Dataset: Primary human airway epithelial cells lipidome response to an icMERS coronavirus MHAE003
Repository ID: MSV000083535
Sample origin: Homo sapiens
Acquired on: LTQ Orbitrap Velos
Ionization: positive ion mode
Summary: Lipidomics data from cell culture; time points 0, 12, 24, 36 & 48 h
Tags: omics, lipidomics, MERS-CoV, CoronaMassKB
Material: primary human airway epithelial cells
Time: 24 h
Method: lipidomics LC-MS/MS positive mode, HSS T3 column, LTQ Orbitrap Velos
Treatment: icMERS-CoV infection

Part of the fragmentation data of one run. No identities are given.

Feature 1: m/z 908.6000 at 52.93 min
strong (>30%): 584.8087 603.6718 722.7167 891.0173
medium (5-30%): 306.3018 360.2220 364.4099 429.3722 585.8376 601.8496 668.5060 723.7976 742.1191 796.9973 850.9420 862.8439 876.9829 891.9828

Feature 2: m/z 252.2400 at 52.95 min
strong (>30%): 180.2169
medium (5-30%): 138.1485 140.1761 180.8802 195.2516
weak (<5%): 155.1914

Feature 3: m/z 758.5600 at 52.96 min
strong (>30%): 184.1142
medium (5-30%): 185.0819 698.6763
weak (<5%): 186.0063 697.6277 699.6592

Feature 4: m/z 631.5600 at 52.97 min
strong (>30%): 271.2852 272.3001 341.4029 345.3673 346.3821
medium (5-30%): 145.1288 175.2000 177.2107 178.1896 189.1732 268.3264 289.3553 290.3064 343.3787 347.3979 556.7285 612.7629 613.7820

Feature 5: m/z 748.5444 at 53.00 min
strong (>30%): 184.1414 730.8046
medium (5-30%): 185.1145 563.6547 607.8049 661.7390 689.7727 731.9169
weak (<5%): 520.6140 565.7113 592.6444 688.8075

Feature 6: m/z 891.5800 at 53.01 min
strong (>30%): 631.7499 859.8744 873.9899
medium (5-30%): 601.8621 606.5823 629.8410 630.7975 632.6804 649.8284 760.8832 778.8624 779.7173 792.0403 797.7891 833.6564 856.8744 873.0441 882.2803

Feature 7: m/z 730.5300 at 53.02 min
strong (>30%): 184.1829
medium (5-30%): 670.7000 712.8197
weak (<5%): 185.2277 593.6663 671.7343 711.8190

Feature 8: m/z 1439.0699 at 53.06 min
strong (>30%): 705.8835 706.7931 732.7852 733.7607 915.9189 916.8988
medium (5-30%): 707.7626 720.8185 734.7335 746.8026 747.8107 917.8673
weak (<5%): 721.8110 889.9037 1379.4617 1380.3959

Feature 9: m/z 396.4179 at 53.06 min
strong (>30%): 96.9980 140.9584 144.1332 153.1411 155.8966 308.2145 326.6702 367.6873 369.3604
medium (5-30%): 332.7764 350.8156 363.6711

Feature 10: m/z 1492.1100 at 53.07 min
strong (>30%): 732.7975 733.7782 758.8079 759.7874
medium (5-30%): 734.7637 746.7853 747.8148 760.7687 772.7942 773.8230 916.8790 942.9056 1432.4296
weak (<5%): 748.7770 774.8595 915.8713 941.9041 1433.4680

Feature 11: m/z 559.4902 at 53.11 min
strong (>30%): 448.1707 544.6876
medium (5-30%): 293.3653 502.7180 503.5929 540.8019 541.7505 542.8090 545.7194
weak (<5%): 373.6987 431.7294 445.7140 473.7681 474.7129 485.7067 486.7482 488.5687 501.6648

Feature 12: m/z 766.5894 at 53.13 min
strong (>30%): 184.1061 283.3484 284.3427
medium (5-30%): 184.9612 227.2450 228.2621 255.3018 256.3147 285.3402 625.7567 707.7103 748.8430 749.7379
weak (<5%): 229.1890 377.4438 583.8132 706.9816 747.9386

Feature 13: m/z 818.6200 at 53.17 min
strong (>30%): 184.0726
medium (5-30%): 142.1221 185.0767 233.0688 246.0884 518.2712
weak (<5%): 113.1447 167.8897 174.0912 181.1200 191.8562 207.0169 292.8459 320.7952 325.1198 586.5829 597.5833

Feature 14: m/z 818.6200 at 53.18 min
strong (>30%): 633.8657 732.8822 733.7637 760.9124 800.8925
medium (5-30%): 508.4719 564.6998 594.7424 599.8379 677.7457 689.0544 758.8234 759.6831 784.8541 786.9692 802.0005
weak (<5%): 631.7351 780.3907

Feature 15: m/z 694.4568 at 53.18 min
strong (>30%): 675.9020 676.7267 677.6137
medium (5-30%): 184.1226 185.1023 283.3042 591.7224 631.8141 634.7103 635.6647 636.6445 637.6830 638.6371 658.5630 659.8222 661.8917 662.9033
weak (<5%): 649.7798

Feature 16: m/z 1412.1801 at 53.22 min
strong (>30%): 705.8633 706.8350 888.9407 889.9426
medium (5-30%): 707.8172 890.9177
weak (<5%): 688.8181 705.2327 719.9360 720.8723

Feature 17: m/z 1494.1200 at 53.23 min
strong (>30%): 732.8054 733.7939 734.8082 735.7804 758.8231 759.8315 760.8148 761.7972
medium (5-30%): 736.8218 747.8625 748.8445 749.8230 773.8136 774.8477 775.9085 917.9215 943.9644 1434.4717

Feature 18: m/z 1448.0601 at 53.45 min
strong (>30%): 690.7268 716.7761 732.7537 758.7840
medium (5-30%): 714.7140 715.9556 730.8906 733.8029 734.7706 746.8967 899.6348 915.8522
weak (<5%): 747.7418 759.8969 772.7750 925.9316 1388.9047 1389.5846

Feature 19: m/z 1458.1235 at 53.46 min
strong (>30%): 882.8776 883.9100
medium (5-30%): 308.3177 725.8591 726.9100 732.8964 742.8494 754.8654 755.8495 758.8856 760.0070 761.0051 1091.5573 1336.1243 1375.7302
weak (<5%): 739.5843 752.5421 885.0549

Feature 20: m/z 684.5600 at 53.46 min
strong (>30%): 264.2679 265.2712
medium (5-30%): 252.2678 253.2712 266.2743 282.2784 283.2816 628.4550
weak (<5%): 254.2745 284.2843 504.5066 505.5151 506.5186 521.5114 522.5170 571.3893 572.3932 627.4537

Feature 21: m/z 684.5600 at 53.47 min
strong (>30%): 503.7269 504.6917 521.7051
medium (5-30%): 502.7654 505.7074 506.7073 520.7224 522.7062 627.6776 628.6785
weak (<5%): 429.2484 491.7021

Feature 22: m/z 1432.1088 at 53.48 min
strong (>30%): 759.0106 759.7696 760.9031 856.8273 857.7428 882.8391 883.7629
medium (5-30%): 308.0618 585.4324 709.5540 728.0837 732.9451 742.9299 1146.5679 1396.8953 1397.5791
weak (<5%): 1278.3986 1415.5966

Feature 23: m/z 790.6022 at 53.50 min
strong (>30%): 605.7736 732.8103
medium (5-30%): 184.1353 603.7686 604.7738
weak (<5%): 606.8935 649.8905 772.8425

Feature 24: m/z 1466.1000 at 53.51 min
strong (>30%): 732.8112 733.7920
medium (5-30%): 734.7662 746.8100 747.8180 759.8379 916.8889
weak (<5%): 706.8533 707.8801 748.7990 758.8552 760.8030 915.9741 942.9861 943.9269 1406.5227

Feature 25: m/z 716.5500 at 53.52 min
strong (>30%): 184.1416 574.6752 575.6807
medium (5-30%): 573.7502
weak (<5%): 576.6285 697.8318 698.8020

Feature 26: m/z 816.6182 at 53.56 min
strong (>30%): 184.1289 631.7832 758.8190
medium (5-30%): 455.6923 629.8322 630.8315 799.8195
weak (<5%): 505.4869 526.4656 570.7170 632.6267 662.9320 756.9968 759.8080 781.1512 783.0883 799.0380

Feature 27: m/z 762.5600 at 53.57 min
strong (>30%): 184.0727 185.0764 186.0770
medium (5-30%): 124.9994 187.0805

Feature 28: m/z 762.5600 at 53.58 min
strong (>30%): 577.7028
medium (5-30%): 184.1131 185.1455 186.1524
weak (<5%): 578.5874 621.7779

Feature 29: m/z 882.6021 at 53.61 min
strong (>30%): 308.3025 696.7549 769.8804 822.7559 864.1183 865.0034
medium (5-30%): 585.8290 603.8586 613.7965 627.8378 743.0565 744.0988 768.0295 771.0238 823.9496 825.0271 865.9023 867.9575

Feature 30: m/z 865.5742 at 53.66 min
strong (>30%): 733.8551 734.7759
medium (5-30%): 605.7324 680.8806 732.8538 753.8954 847.0522 848.0011
weak (<5%): 263.1429 581.4364 689.2280 735.8289 752.8195 807.2090 807.9995 808.7109 833.9700 849.0590

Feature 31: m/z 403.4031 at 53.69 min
strong (>30%): 179.1978 207.0669 253.3207 263.2999 329.3668 337.0032 345.1965 346.3304 386.4455 387.1468
medium (5-30%): 177.1889 183.2190 184.0531 199.2411

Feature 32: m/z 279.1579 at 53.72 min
strong (>30%): 205.1122
medium (5-30%): 149.1609 205.7523
weak (<5%): 261.3613

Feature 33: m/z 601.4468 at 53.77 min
strong (>30%): 582.7897 583.7429
medium (5-30%): 412.6862 456.6833 459.5110 470.7710 471.8186 475.5679 541.6458 543.7100 544.6894 545.6175 564.8231 565.8614 569.8046 584.6885
weak (<5%): 526.6112 566.7615

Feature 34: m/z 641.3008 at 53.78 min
strong (>30%): 624.3420
medium (5-30%): 340.1962 585.7209 622.8148
weak (<5%): 249.3142 268.1384

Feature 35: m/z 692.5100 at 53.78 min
strong (>30%): 184.0729
medium (5-30%): 185.0770 551.4941
weak (<5%): 132.1260 143.1217 297.3457 476.7609 494.0809 554.9164

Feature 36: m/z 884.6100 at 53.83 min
strong (>30%): 771.8127 824.9088 827.0571 853.0026 865.9774 867.0275
medium (5-30%): 307.3582 352.2468 549.6993 577.8090 587.8550 690.8931 699.9951 744.9186 772.8422 824.1058 826.3872 867.9491

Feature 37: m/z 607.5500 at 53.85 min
strong (>30%): 550.5551 551.5479
medium (5-30%): 532.8111 552.2488
weak (<5%): 135.1131 323.3762 495.5082 533.7953 549.6043 588.8262 589.7652

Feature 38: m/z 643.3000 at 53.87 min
strong (>30%): 626.3364
medium (5-30%): 268.3343 340.3027 341.4015 342.2321 624.6873
weak (<5%): 470.7411 559.9333 586.6279 596.5872

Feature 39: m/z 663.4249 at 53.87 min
strong (>30%): 307.2624 495.2643 522.5219 551.3271 607.3906
medium (5-30%): 171.0061 184.0729 308.2638 439.1970 442.8406 504.5142 550.3129 606.3693
weak (<5%): 217.2332 320.7708

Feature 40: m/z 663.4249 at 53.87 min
strong (>30%): 522.7455 606.6337 607.6098
medium (5-30%): 533.7184 551.6128 608.2277 644.8910 645.9258
weak (<5%): 523.6568 534.7195 550.6727 605.7599 617.8771

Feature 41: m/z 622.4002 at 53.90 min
strong (>30%): 566.5077 604.7964
medium (5-30%): 564.8175 565.5367 567.2272 577.8505 603.9503 605.7844
weak (<5%): 510.4742 532.7358 548.7643 559.8898 575.8806 576.7463 586.7936 587.8401 590.8686

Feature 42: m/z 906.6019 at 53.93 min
strong (>30%): 170.1558 294.3065 346.2087 612.2957 761.7985 766.8866 877.8683 889.0219
medium (5-30%): 372.6920 593.1646 629.5466 630.4864 644.6695 647.1852 760.9977 825.8660 857.2778 875.1398

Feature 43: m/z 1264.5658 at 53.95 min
strong (>30%): 670.6822 677.6228 707.6647 759.8561 925.0864 1125.4658 1152.3164 1153.4906 1174.2377 1235.1226 1246.3069
medium (5-30%): 505.7846 532.2053 637.7651 700.8302 1075.0442 1132.6870 1247.3395

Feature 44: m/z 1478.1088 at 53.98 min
strong (>30%): 720.7699 758.7833
medium (5-30%): 734.7736 772.8044 903.8438 941.9353 1419.4088
weak (<5%): 721.7206 732.8572 746.8641 759.9615

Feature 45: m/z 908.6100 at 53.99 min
strong (>30%): 584.7651 601.8245 722.7811 890.9728
medium (5-30%): 496.7492 578.9760 585.8040 605.4957 615.8211 619.6405 714.8806 723.8358 758.4723 769.1470 874.0500 875.3695 890.3073 892.2949

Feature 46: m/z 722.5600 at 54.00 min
strong (>30%): 184.1183
medium (5-30%): 185.0905 597.6756 598.6688
weak (<5%): 186.1519 256.2884

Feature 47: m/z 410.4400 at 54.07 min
strong (>30%): 139.1163 140.1251 144.1754 365.6637 393.4653
medium (5-30%): 97.1241 113.1418 116.1007 123.0964 125.1634 137.0974 138.0201 311.3318 375.3781 394.3450

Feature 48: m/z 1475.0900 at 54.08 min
strong (>30%): 716.7953 717.8688 758.7924 759.7977
medium (5-30%): 714.7563 715.8453 730.8180 742.7429 760.8051 772.8462 773.8826 941.9623 1416.4709
weak (<5%): 729.9543 761.8248 784.9694 942.9849 1415.5685

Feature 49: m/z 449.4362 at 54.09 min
strong (>30%): 431.6552
medium (5-30%): 183.1411 211.2148 417.6575
weak (<5%): 109.1484 125.1686 141.1662 155.0926 392.9508 407.7082 432.6851

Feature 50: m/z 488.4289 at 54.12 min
strong (>30%): 471.5659
medium (5-30%): 469.7314 470.7611
weak (<5%): 107.0518 135.0194 163.2083 379.7126 432.4837 443.0861 443.8112 456.7062 460.6899 472.8637 480.4224

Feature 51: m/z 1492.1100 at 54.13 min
strong (>30%): 732.7950 733.7872 758.8183 759.8302
medium (5-30%): 734.8078 746.8223 747.8250 760.8143 772.8560 773.8523 916.9875 942.9314 1432.4664
weak (<5%): 748.8683 774.8474 915.9492 941.9364 1433.4719

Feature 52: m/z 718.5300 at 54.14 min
strong (>30%): 576.7195 577.7064
medium (5-30%): 184.1129 575.7227
weak (<5%): 185.0488 578.5903

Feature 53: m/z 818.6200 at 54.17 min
strong (>30%): 184.0930
medium (5-30%): 606.7781 633.6983 760.9319 801.0153
weak (<5%): 605.8134 607.7159 631.8931 663.6469 759.7678

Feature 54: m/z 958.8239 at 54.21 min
strong (>30%): 756.7112 757.8270 940.7880 941.9166
medium (5-30%): 554.6281 621.5631 661.7682 718.1901 758.9253 848.2156 872.8779 884.6912 898.6488 899.9141 900.7882 913.1731 923.1642 927.9255

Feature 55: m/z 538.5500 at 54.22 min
strong (>30%): 520.8481 521.6630
medium (5-30%): 282.2800 505.2153 519.7289
weak (<5%): 283.1667 503.6808 522.3951

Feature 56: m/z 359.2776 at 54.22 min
strong (>30%): 95.0843 303.1128 320.2242

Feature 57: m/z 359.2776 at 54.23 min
strong (>30%): 247.2408
medium (5-30%): 89.0921 107.0109 121.1487 131.0247 159.1678 205.1761 211.1410 263.2990 324.8089
weak (<5%): 97.1248 169.1063 173.2154 196.2303 248.2541 299.8120 313.3824

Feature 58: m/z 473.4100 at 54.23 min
strong (>30%): 132.1378 177.0902 342.3719 454.4030
medium (5-30%): 361.1936 455.4056 473.4078
weak (<5%): 109.1006 123.1174 149.0595 350.3409 417.2145

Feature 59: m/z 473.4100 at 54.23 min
strong (>30%): 135.0435 360.4454 361.3924 417.4030
medium (5-30%): 136.0079 137.0642 177.2103 248.2308 249.2020 427.4715
weak (<5%): 89.1223 114.1408 193.0929 343.4254 362.3239 415.9225 418.2498 445.7041

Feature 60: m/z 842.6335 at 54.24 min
strong (>30%): 657.8645
medium (5-30%): 184.1728 655.8961 656.8582 784.8835 824.9493
weak (<5%): 587.8442 601.9034 658.9437 730.8425 783.9568 811.0348 824.2714
